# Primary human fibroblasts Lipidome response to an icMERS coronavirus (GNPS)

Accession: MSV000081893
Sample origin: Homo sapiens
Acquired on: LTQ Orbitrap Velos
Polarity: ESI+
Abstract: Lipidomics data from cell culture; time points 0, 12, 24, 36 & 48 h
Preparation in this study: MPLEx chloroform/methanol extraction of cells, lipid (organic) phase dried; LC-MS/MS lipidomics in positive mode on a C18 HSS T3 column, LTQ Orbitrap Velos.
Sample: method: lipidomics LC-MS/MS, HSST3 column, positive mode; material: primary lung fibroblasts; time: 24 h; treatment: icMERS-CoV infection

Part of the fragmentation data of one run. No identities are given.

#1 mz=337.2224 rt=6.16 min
(253.1135,9)
(267.1530,5)
(277.1288,7)
(279.2273,6)
(291.2473,4)
(292.1918,18)
(305.1353,29)
(319.1774,46)
(320.2000,100)

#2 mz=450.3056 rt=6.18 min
(123.0428,8)
(292.3294,6)
(369.3526,5)
(374.3724,7)
(376.2475,5)
(387.3401,6)
(390.2653,8)
(391.3329,22)
(392.3192,100)
(393.2017,5)
(399.3316,4)
(401.3739,4)
(404.3482,4)
(405.2961,5)
(414.2834,9)
(415.2955,15)
(418.3062,20)
(432.3828,59)
(433.3113,33)
(434.3023,4)
(441.2782,26)
(441.9141,21)

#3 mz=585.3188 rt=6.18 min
(163.0725,80)
(165.0881,4)
(177.0882,9)
(195.0986,31)
(207.0985,22)
(209.1141,9)
(239.1248,100)
(283.1509,9)
(285.1667,4)
(315.1773,7)

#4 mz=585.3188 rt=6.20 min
(239.1533,12)
(283.1913,4)
(315.2115,23)
(359.2884,5)
(521.4169,6)
(553.3959,100)
(567.4474,8)

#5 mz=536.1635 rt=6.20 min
(149.0447,48)
(165.0882,4)
(167.0552,15)
(195.0984,17)
(221.0838,9)
(223.0632,9)
(233.1504,10)
(239.0943,6)
(265.1763,10)
(277.1766,9)
(281.0508,60)
(299.0614,100)
(309.2028,42)
(310.2059,13)
(326.9652,5)
(341.0169,8)
(344.9758,21)
(359.0280,15)
(415.0360,46)

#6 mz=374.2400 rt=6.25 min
(169.1408,13)
(171.1926,6)
(185.1346,6)
(207.2196,6)
(289.3013,6)
(290.2149,15)
(291.2099,62)
(297.1816,12)
(300.3633,17)
(311.3627,16)
(314.2918,12)
(317.3143,7)
(318.2488,13)
(328.2651,6)
(329.4060,6)
(338.1598,9)
(339.2498,15)
(342.2987,22)
(355.2639,8)
(356.3439,91)
(357.2730,100)
(358.1099,9)

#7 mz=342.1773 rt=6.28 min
(91.0902,4)
(213.0282,15)
(297.3087,4)
(306.2530,7)
(307.1838,8)
(310.2369,11)
(323.3029,6)
(324.3004,42)
(325.1613,100)

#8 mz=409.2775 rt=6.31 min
(292.2559,18)
(293.2436,28)
(333.2730,8)
(349.2659,4)
(361.2898,6)
(377.2891,6)
(391.3498,16)
(392.3283,100)

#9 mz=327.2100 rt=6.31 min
(98.9841,100)
(109.1011,16)
(113.0597,13)
(123.0415,28)
(123.0803,13)
(123.1166,16)
(127.1117,14)
(137.0573,14)
(138.1272,29)
(140.1433,24)
(174.9919,18)
(191.0710,12)
(195.0988,14)
(197.0779,11)
(211.0940,15)
(233.0365,15)
(253.1400,18)
(263.1273,16)
(263.1605,40)
(267.1180,11)
(271.1737,12)
(295.1519,31)

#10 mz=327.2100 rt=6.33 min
(239.1730,5)
(251.0418,11)
(253.2098,5)
(267.1372,7)
(291.2152,4)
(295.1839,100)
(309.1900,30)
(310.1529,4)

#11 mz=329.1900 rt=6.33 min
(98.9842,100)
(123.0414,38)
(137.0571,18)
(139.0726,25)
(149.0598,27)
(163.1224,13)
(165.0890,10)
(167.1039,10)
(174.9915,24)
(181.0838,17)
(183.0635,15)
(195.1381,17)
(197.0788,15)
(211.0935,14)
(213.1095,30)
(228.1229,22)
(229.1255,38)
(239.1252,15)
(241.1415,18)
(255.1196,38)
(255.1583,10)
(269.1357,27)

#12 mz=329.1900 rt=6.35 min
(123.0759,8)
(137.0470,9)
(139.1622,7)
(179.1884,7)
(181.0982,9)
(183.0746,8)
(195.1727,9)
(197.1284,7)
(213.1315,18)
(227.1756,6)
(228.1306,9)
(229.1789,20)
(241.2371,9)
(251.0959,10)
(252.9605,36)
(255.1728,41)
(269.2767,29)
(271.2531,11)
(283.2841,15)
(297.1717,35)
(311.2325,100)
(312.2313,22)

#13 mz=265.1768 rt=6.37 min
(119.1380,7)
(128.9615,7)
(137.0657,4)
(195.0643,29)
(205.1143,7)
(219.1376,12)
(229.2369,7)
(233.1318,100)
(233.8708,6)
(237.1947,4)
(247.1406,61)

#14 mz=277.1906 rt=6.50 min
(123.0259,6)
(146.1293,4)
(149.1047,7)
(181.0370,6)
(193.1430,5)
(201.2018,6)
(203.0568,11)
(205.0902,10)
(207.1410,5)
(217.1649,20)
(219.1122,19)
(221.1665,9)
(231.1192,17)
(233.1673,4)
(235.1460,11)
(241.1559,10)
(245.0966,17)
(247.2199,5)
(249.2126,7)
(259.1627,100)
(260.1965,5)

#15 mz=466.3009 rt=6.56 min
(292.2782,8)
(293.2462,4)
(334.1800,5)
(364.2851,5)
(379.3365,5)
(392.3159,15)
(393.3973,11)
(403.2625,5)
(406.3871,9)
(407.3486,5)
(408.4030,35)
(409.2630,4)
(419.3710,28)
(420.3681,7)
(421.3905,5)
(430.4114,4)
(431.3306,11)
(434.2760,22)
(447.4677,9)
(448.3472,100)
(449.2456,54)
(457.7094,7)

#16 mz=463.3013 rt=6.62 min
(157.1484,17)
(181.1955,7)
(215.1369,7)
(269.2805,6)
(295.2722,6)
(305.1335,12)
(353.3729,11)
(361.4235,8)
(369.1862,66)
(372.4058,9)
(376.1860,13)
(387.2047,53)
(389.3566,10)
(403.3846,16)
(405.2323,76)
(417.4099,8)
(427.4264,11)
(428.3706,7)
(431.2721,25)
(444.3543,11)
(445.3177,73)
(446.2047,100)

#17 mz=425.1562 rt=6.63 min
(233.1412,5)
(285.1517,7)
(293.1511,5)
(309.1913,5)
(351.1935,6)
(353.2248,4)
(354.2479,17)
(355.3051,5)
(365.2551,11)
(367.2787,5)
(379.2632,9)
(390.2575,11)
(393.1639,9)
(406.3601,5)
(407.3306,25)
(408.3098,100)

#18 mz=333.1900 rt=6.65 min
(249.0838,7)
(297.1987,8)
(301.1124,15)
(315.1660,100)

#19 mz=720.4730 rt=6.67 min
(199.1183,17)
(331.2032,10)
(375.2275,5)
(463.2763,4)
(551.5148,5)
(621.4688,9)
(639.4778,100)

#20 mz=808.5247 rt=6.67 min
(103.0389,6)
(109.1012,9)
(133.0858,9)
(199.1325,100)
(213.1481,32)
(225.1479,10)

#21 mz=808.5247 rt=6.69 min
(199.0987,21)
(331.2317,9)
(375.2829,6)
(621.4879,5)
(639.4814,7)
(709.4967,15)
(727.5002,100)

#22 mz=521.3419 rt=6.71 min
(122.9899,7)
(157.1169,8)
(181.1392,21)
(215.0334,65)
(263.2057,6)
(295.1714,14)
(339.1828,53)
(409.3225,15)
(411.2940,7)
(423.2699,6)
(427.3461,16)
(445.2638,100)
(461.3482,14)
(462.4921,9)
(463.3141,76)
(485.4423,6)
(489.3107,72)
(491.3344,9)
(503.3097,46)
(504.3690,20)
(512.5777,7)
(521.3496,33)

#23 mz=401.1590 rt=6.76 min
(119.0214,5)
(265.1316,100)
(383.2301,77)
(384.2167,4)

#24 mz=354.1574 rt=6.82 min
(123.1108,7)
(175.1964,5)
(222.1947,9)
(241.2833,5)
(256.2158,9)
(258.1489,6)
(271.1487,7)
(280.1426,7)
(293.1919,13)
(294.3128,9)
(296.2465,13)
(298.2049,5)
(307.2671,5)
(308.3004,6)
(309.1696,6)
(318.2674,13)
(319.2950,7)
(322.2035,12)
(324.1797,5)
(335.2171,16)
(336.2321,100)
(337.2045,28)

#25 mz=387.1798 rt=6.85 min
(105.0406,100)
(119.0085,7)
(126.9944,22)
(144.9876,6)
(233.0713,7)
(245.0893,6)
(263.0488,24)
(265.1118,16)
(281.0729,67)
(281.7603,4)
(369.2256,11)

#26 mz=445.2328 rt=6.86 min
(123.0416,20)
(139.0727,22)
(149.0452,20)
(181.0825,21)
(195.0986,25)
(195.1374,100)
(196.1407,34)
(197.1146,27)
(221.1505,31)
(233.1500,46)
(239.1246,24)
(245.1507,32)
(255.1189,40)
(255.1552,24)
(277.1776,20)
(295.1897,83)
(296.1934,48)
(329.1580,20)
(329.1926,23)
(341.0180,31)
(359.0288,62)
(413.1358,24)

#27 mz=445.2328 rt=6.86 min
(195.1358,5)
(239.1630,4)
(253.2033,5)
(255.1293,9)
(295.1635,43)
(296.2120,11)
(297.1601,4)
(313.2259,9)
(329.1314,13)
(357.3030,5)
(371.3187,7)
(385.2086,9)
(387.2644,9)
(409.4072,5)
(413.3417,22)
(415.3130,10)
(426.4004,5)
(427.3390,23)
(428.2771,11)
(429.1513,100)

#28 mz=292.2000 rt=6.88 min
(149.1656,5)
(164.1548,12)
(170.1100,7)
(208.1619,4)
(209.1440,53)
(218.2727,10)
(221.1714,6)
(232.2483,4)
(233.1807,4)
(234.1359,4)
(236.1492,7)
(246.3070,9)
(256.2604,7)
(260.2407,10)
(261.2094,5)
(264.2377,4)
(273.2338,24)
(274.2222,100)
(275.2276,24)

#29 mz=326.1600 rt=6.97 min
(123.1608,6)
(207.1280,5)
(221.1021,6)
(224.1639,6)
(238.0848,7)
(243.0872,51)
(252.1715,7)
(266.2567,7)
(267.2996,5)
(268.2723,16)
(279.2916,6)
(280.3060,7)
(281.2533,16)
(282.1732,6)
(284.2099,8)
(290.2936,9)
(291.2650,10)
(294.2936,22)
(298.2570,16)
(307.3583,6)
(308.2454,100)
(309.1703,44)

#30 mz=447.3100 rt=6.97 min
(105.0698,19)
(106.8901,8)
(171.1488,24)
(181.0230,100)
(195.1001,10)
(206.9774,7)
(216.1224,23)
(217.1257,10)
(232.1180,8)
(241.1416,10)
(255.1198,13)
(255.1562,11)
(277.1765,24)
(289.1042,89)
(323.3156,7)
(333.1909,17)
(376.2595,28)
(387.2068,8)
(388.2608,14)
(389.2517,10)
(400.1934,12)
(402.2398,42)

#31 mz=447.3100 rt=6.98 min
(141.0893,12)
(171.0508,14)
(181.0190,12)
(289.1223,62)
(299.0135,8)
(309.2495,13)
(327.3073,9)
(333.3433,19)
(345.3415,8)
(360.3343,11)
(376.3108,32)
(387.2755,29)
(388.2607,27)
(389.3117,94)
(400.4026,9)
(402.3067,26)
(411.3210,16)
(415.3368,26)
(428.3856,9)
(429.3415,69)
(430.3639,26)
(431.1652,100)

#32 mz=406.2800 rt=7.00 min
(123.1165,4)
(130.1586,7)
(149.0598,5)
(206.1170,19)
(209.1166,13)
(220.1074,9)
(221.1169,13)
(304.1651,100)
(322.1753,66)
(348.2276,5)
(360.2286,5)
(361.1267,5)
(361.2296,6)
(388.2214,7)

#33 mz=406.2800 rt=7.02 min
(206.0654,5)
(209.1166,4)
(304.1504,100)
(348.2690,5)
(360.2375,5)
(361.2943,7)
(370.2437,5)
(371.2765,4)
(374.2142,4)
(388.2774,33)
(389.1978,46)

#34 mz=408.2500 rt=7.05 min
(292.2342,100)
(292.9004,7)
(308.2398,12)
(332.2814,27)
(360.2955,14)
(361.3191,6)
(390.3280,9)
(391.2962,5)

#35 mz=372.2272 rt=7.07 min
(270.2741,5)
(288.2246,100)
(289.2148,9)
(312.2053,5)
(326.3278,5)
(327.2293,15)
(340.2251,5)
(354.2460,53)
(355.2635,41)
(356.1307,5)

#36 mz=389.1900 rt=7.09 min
(105.0462,100)
(106.0510,59)
(107.0177,17)
(127.0239,20)
(128.0087,12)
(234.0382,9)
(235.1318,9)
(263.0794,8)
(264.0483,17)
(265.0773,24)
(266.0984,10)
(267.1051,12)
(271.1555,7)
(281.0708,15)
(282.0716,37)
(283.0943,66)
(329.1699,13)
(333.1966,58)
(357.2248,13)
(370.3011,10)
(371.2459,56)
(372.2325,10)

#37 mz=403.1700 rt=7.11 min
(138.0546,9)
(197.0972,5)
(213.2038,4)
(255.2610,4)
(265.1831,9)
(267.2064,16)
(271.1943,7)
(283.2202,19)
(298.2417,8)
(327.2753,7)
(329.2281,15)
(343.2437,9)
(345.3060,9)
(347.3107,9)
(357.2695,9)
(367.2832,6)
(368.3867,8)
(371.2735,16)
(375.2480,7)
(384.3439,8)
(385.2455,100)
(386.1808,49)

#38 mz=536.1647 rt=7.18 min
(149.0446,52)
(167.0551,16)
(221.0837,10)
(223.0631,10)
(225.0426,4)
(239.0944,7)
(281.0507,56)
(299.0613,100)
(309.2022,7)
(326.9650,5)
(341.0173,8)
(344.9756,24)
(359.0279,16)
(415.0359,39)

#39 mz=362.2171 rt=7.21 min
(97.0482,8)
(99.0566,8)
(101.0130,5)
(111.0495,7)
(113.0365,13)
(123.1189,7)
(157.0839,12)
(169.0717,11)
(232.2651,6)
(260.1661,6)
(261.1390,8)
(279.1382,10)
(295.2349,4)
(302.1372,4)
(304.2187,4)
(311.2039,5)
(320.3042,5)
(327.2552,6)
(330.2572,7)
(343.3305,7)
(344.2615,60)
(345.1977,100)

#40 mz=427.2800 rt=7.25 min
(102.0778,6)
(123.0887,7)
(140.1109,11)
(185.0520,6)
(195.1578,5)
(235.1620,5)
(255.2455,7)
(258.1942,42)
(269.2024,31)
(279.1577,9)
(287.2446,7)
(292.2603,9)
(295.1833,17)
(297.2170,5)
(315.2760,13)
(353.2430,13)
(367.2651,22)
(369.3192,5)
(380.3283,100)
(395.2340,20)
(409.3040,36)
(410.2906,27)

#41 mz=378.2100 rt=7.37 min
(97.0475,9)
(99.0279,8)
(102.1135,100)
(113.1268,8)
(115.0455,9)
(157.0471,7)
(239.2222,6)
(276.2425,6)
(277.2243,8)
(292.2790,12)
(294.1421,23)
(304.2342,7)
(318.2371,8)
(320.3198,7)
(332.1917,10)
(342.2629,5)
(343.2970,9)
(346.1997,11)
(350.3492,6)
(359.3940,11)
(360.2566,91)
(361.2143,58)

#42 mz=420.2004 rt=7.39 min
(95.0853,7)
(97.0647,11)
(99.0442,13)
(101.0597,34)
(112.9015,7)
(113.0600,12)
(113.9497,6)
(123.1169,22)
(144.1379,13)
(163.0745,16)
(179.8015,6)
(180.1007,10)
(220.1324,100)
(282.2249,6)
(292.2013,100)
(318.1805,14)
(336.1927,10)
(346.2500,17)
(374.2432,81)
(375.2446,13)
(389.2606,10)
(402.2422,12)

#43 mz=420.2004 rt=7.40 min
(123.0626,7)
(220.0540,27)
(276.1797,5)
(283.1463,9)
(292.1656,70)
(302.2102,7)
(306.2959,5)
(318.3135,11)
(336.2520,15)
(360.1779,13)
(361.1855,5)
(362.2459,9)
(374.3568,32)
(375.3245,13)
(384.2430,10)
(385.2052,21)
(388.3190,21)
(389.3186,10)
(401.6948,16)
(402.3980,61)
(403.2028,100)
(411.6854,5)

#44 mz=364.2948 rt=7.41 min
(123.0802,25)
(138.0912,100)
(143.0323,9)
(149.0224,11)
(151.1116,12)
(166.0864,8)
(179.1063,25)
(190.1198,8)
(196.1324,25)
(222.1546,9)
(224.1641,73)
(277.1906,31)
(280.0626,26)
(280.1659,23)
(281.0449,16)
(293.2044,20)
(306.1859,15)
(308.1953,17)
(318.1812,52)
(336.1909,26)
(345.2342,16)
(346.2383,20)

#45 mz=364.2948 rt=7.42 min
(88.0963,100)
(224.1394,5)
(277.1994,6)
(280.2143,4)
(346.2604,25)
(347.2040,6)
(364.2906,22)

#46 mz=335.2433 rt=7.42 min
(98.9759,11)
(109.0649,12)
(109.1012,15)
(119.0847,11)
(121.1010,14)
(123.0802,37)
(123.1163,11)
(125.0960,12)
(133.0643,17)
(137.0957,15)
(139.0750,9)
(149.0592,27)
(170.1405,10)
(223.1306,27)
(233.1145,12)
(250.1183,41)
(251.1226,100)
(265.1769,20)
(277.1765,26)
(293.1857,73)
(317.1750,15)
(317.2061,19)

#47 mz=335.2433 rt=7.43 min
(149.0793,5)
(191.0757,5)
(195.2363,5)
(221.1931,4)
(223.1854,5)
(233.1583,24)
(235.1660,6)
(250.1814,15)
(251.1682,52)
(252.2047,4)
(261.2805,7)
(265.2593,6)
(271.2463,4)
(275.2703,13)
(277.2798,19)
(289.1655,14)
(293.1772,19)
(299.2232,23)
(303.1814,10)
(307.3413,11)
(317.2681,100)
(318.2955,12)

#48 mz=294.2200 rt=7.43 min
(100.0394,5)
(122.0603,7)
(123.0806,6)
(124.0838,5)
(137.0588,4)
(139.1115,6)
(149.0587,5)
(164.0703,100)
(164.1068,5)
(176.0695,9)
(178.1223,29)
(182.0809,82)
(193.0971,12)
(206.1536,8)
(220.1320,21)
(221.1174,7)
(238.1436,23)
(276.1945,15)
(276.2315,5)

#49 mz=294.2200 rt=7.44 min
(164.0577,78)
(164.8851,6)
(176.1172,15)
(182.0605,85)
(182.8055,10)
(192.1820,7)
(193.1549,14)
(206.2353,8)
(220.2019,47)
(224.1730,5)
(234.2430,8)
(236.2759,6)
(238.1630,49)
(240.1869,7)
(248.2733,8)
(252.3078,8)
(258.3053,23)
(262.1984,7)
(266.2832,7)
(272.2247,5)
(276.2290,100)
(277.2879,22)

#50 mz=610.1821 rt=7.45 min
(149.0447,17)
(167.0551,5)
(221.0839,24)
(239.0944,16)
(281.0509,12)
(285.0093,28)
(299.0614,22)
(344.9757,4)
(355.0694,100)
(400.9840,11)
(415.0359,10)
(418.9946,7)

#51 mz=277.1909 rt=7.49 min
(137.0639,4)
(146.1309,5)
(149.0610,23)
(155.1030,5)
(179.2027,4)
(181.1433,6)
(189.0222,4)
(201.1695,4)
(202.9999,21)
(205.1630,13)
(217.2083,13)
(219.1520,17)
(221.0682,21)
(231.1184,17)
(233.2946,5)
(235.1995,15)
(241.2385,7)
(245.0708,7)
(249.1582,6)
(259.1451,100)
(260.1068,9)

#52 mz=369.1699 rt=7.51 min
(105.0668,100)
(185.0735,5)
(233.0936,10)
(249.1048,23)
(263.0971,10)
(309.2150,8)
(337.2173,6)
(351.2666,15)

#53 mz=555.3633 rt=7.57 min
(169.0482,7)
(216.1111,6)
(298.1882,67)
(341.2389,15)
(423.3630,100)
(497.3503,5)
(523.3383,7)
(537.4147,13)

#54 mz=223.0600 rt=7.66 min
(177.0423,17)
(205.1480,22)
(206.9888,100)
(208.9689,5)

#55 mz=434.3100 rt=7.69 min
(292.2971,35)
(332.2182,4)
(350.3453,10)
(371.2744,7)
(374.2696,7)
(376.3173,96)
(387.1533,4)
(388.2615,28)
(389.2477,100)
(392.2774,61)
(399.3597,5)
(402.2992,11)
(406.4802,5)
(415.3699,6)
(416.2882,45)
(417.2434,29)

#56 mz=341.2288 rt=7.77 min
(239.2141,5)
(240.1493,6)
(253.2893,6)
(277.2517,10)
(305.2276,11)
(309.2318,100)
(323.2531,25)

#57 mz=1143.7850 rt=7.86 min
(273.9082,43)
(305.1589,33)
(483.5185,51)
(544.1157,29)
(566.2752,79)
(693.6545,38)
(741.3666,37)
(831.7860,39)
(832.5239,46)
(865.4680,40)
(887.3132,44)
(957.6825,43)
(981.5593,26)
(1009.4487,47)
(1013.4066,26)
(1029.2429,30)
(1083.8701,100)
(1099.5989,42)
(1107.5698,30)
(1109.7300,41)
(1125.7589,98)
(1127.2495,61)

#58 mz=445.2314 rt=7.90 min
(169.1584,5)
(239.0746,5)
(253.1334,11)
(255.3092,7)
(275.1909,5)
(281.1990,7)
(313.2307,6)
(319.1840,6)
(325.2184,4)
(327.2758,6)
(329.0915,9)
(340.3379,7)
(373.3655,5)
(377.2764,10)
(382.2959,7)
(387.3698,12)
(413.2903,19)
(427.5143,22)
(428.2968,15)
(429.1471,100)

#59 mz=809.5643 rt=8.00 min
(376.3894,25)
(409.2395,20)
(416.2330,46)
(434.3363,76)
(505.4682,15)
(595.5496,12)
(596.3524,10)
(624.7054,59)
(663.5427,9)
(679.2043,12)
(728.5573,18)
(735.5061,14)
(746.4194,12)
(749.6460,13)
(750.6436,17)
(751.7126,11)
(774.6198,11)
(777.5948,18)
(787.6360,10)
(791.5183,64)
(792.4059,20)
(809.5745,100)

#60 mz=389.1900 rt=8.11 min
(105.0421,85)
(106.0794,45)
(126.9957,28)
(129.1034,11)
(138.0365,11)
(145.0401,8)
(193.1175,8)
(263.3014,19)
(264.0959,15)
(265.1199,22)
(266.2382,9)
(267.1924,8)
(269.2305,8)
(281.1333,22)
(282.1082,32)
(283.2220,46)
(285.1299,8)
(287.2546,8)
(329.1661,13)
(330.3417,25)
(357.2166,13)
(371.3269,100)

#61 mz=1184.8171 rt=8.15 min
(408.3218,44)
(469.5293,33)
(534.1436,30)
(719.6439,22)
(798.5414,33)
(812.8995,35)
(884.5771,68)
(923.6022,28)
(924.5956,39)
(969.7097,35)
(991.7310,30)
(1010.4264,32)
(1035.5760,39)
(1064.7437,25)
(1083.6613,37)
(1099.8887,41)
(1100.7014,39)
(1145.1536,100)
(1153.4270,41)
(1162.5791,22)
(1166.5819,33)
(1167.9885,46)

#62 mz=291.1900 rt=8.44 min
(125.0506,5)
(149.0934,13)
(163.1915,6)
(175.2124,5)
(189.1284,7)
(203.1988,6)
(209.1729,88)
(217.1919,6)
(218.1459,12)
(231.2386,13)
(233.1927,11)
(235.2124,14)
(245.2279,18)
(247.0814,6)
(249.1855,15)
(255.2988,9)
(259.1426,6)
(262.2871,5)
(263.1846,18)
(273.2142,100)
(274.2032,49)
(275.2714,7)

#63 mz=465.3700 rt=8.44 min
(90.1185,92)
(120.1436,45)
(260.1114,58)
(265.8264,55)
(335.7285,100)
